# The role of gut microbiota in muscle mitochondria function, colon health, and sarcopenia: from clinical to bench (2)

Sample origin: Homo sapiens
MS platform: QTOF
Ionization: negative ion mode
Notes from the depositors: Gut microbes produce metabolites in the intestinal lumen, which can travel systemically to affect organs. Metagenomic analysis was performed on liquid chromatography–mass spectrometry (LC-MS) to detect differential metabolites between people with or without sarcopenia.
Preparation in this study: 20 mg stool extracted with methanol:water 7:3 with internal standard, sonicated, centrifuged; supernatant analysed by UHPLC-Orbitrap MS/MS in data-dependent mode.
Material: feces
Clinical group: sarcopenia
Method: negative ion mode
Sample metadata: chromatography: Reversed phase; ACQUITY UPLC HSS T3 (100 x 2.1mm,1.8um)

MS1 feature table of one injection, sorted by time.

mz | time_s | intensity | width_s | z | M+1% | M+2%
193.074 | 285 | 6.0e2 | 2 | - | - | -
605.296 | 285 | 4.4e2 | 19 | - | - | -
120.082 | 285 | 3.3e2 | 2 | - | - | -
135.046 | 285 | 3.2e2 | 2 | - | - | -
628.282 | 285 | 3.0e2 | 4 | - | - | -
349.167 | 286 | 1.0e3 | 2 | - | - | -
547.325 | 286 | 3.7e2 | 4 | - | - | -
134.895 | 286 | 3.4e2 | 12 | - | - | -
690.284 | 286 | 3.4e2 | 6 | - | - | -
339.108 | 286 | 1.7e3 | 3 | - | - | -
528.243 | 286 | 1.6e3 | 3 | 1 | 26 | -
487.236 | 286 | 4.0e2 | 3 | - | - | -
179.108 | 286 | 3.5e2 | 3 | - | - | -
223.098 | 287 | 4.0e2 | 2 | - | - | -
713.284 | 287 | 3.8e2 | 2 | - | - | -
189.957 | 287 | 3.1e2 | 5 | - | - | -
682.307 | 287 | 3.1e2 | 4 | - | - | -
197.903 | 287 | 3.3e2 | 3 | - | - | -
955.968 | 287 | 2.6e2 | 6 | - | - | -
450.251 | 288 | 5.2e2 | 7 | - | - | -
355.142 | 288 | 6.9e2 | 2 | - | - | -
113.097 | 288 | 6.3e2 | 37 | - | - | -
125.874 | 288 | 3.7e2 | 3 | - | - | -
1036.991 | 288 | 3.3e2 | 14 | - | - | -
243.898 | 289 | 3.8e2 | 5 | - | - | -
127.871 | 289 | 2.7e2 | 2 | - | - | -
170.028 | 289 | 1.1e3 | 2 | - | - | -
255.114 | 289 | 6.5e2 | 2 | - | - | -
673.259 | 290 | 3.5e2 | 3 | - | - | -
255.150 | 290 | 3.0e2 | 5 | - | - | -
585.308 | 290 | 4.6e2 | 2 | - | - | -
317.197 | 290 | 3.8e2 | 5 | - | - | -
103.977 | 290 | 3.0e2 | 3 | - | - | -
465.238 | 291 | 1.5e3 | 3 | 1 | 26 | 35
532.144 | 291 | 1.4e3 | 4 | 1 | 29 | 61
572.115 | 291 | 1.3e3 | 3 | 1 | 23 | -
489.281 | 291 | 9.8e2 | 4 | - | - | -
503.266 | 291 | 9.1e2 | 4 | - | - | -
345.226 | 291 | 3.6e2 | 5 | - | - | -
544.198 | 291 | 2.6e2 | 2 | - | - | -
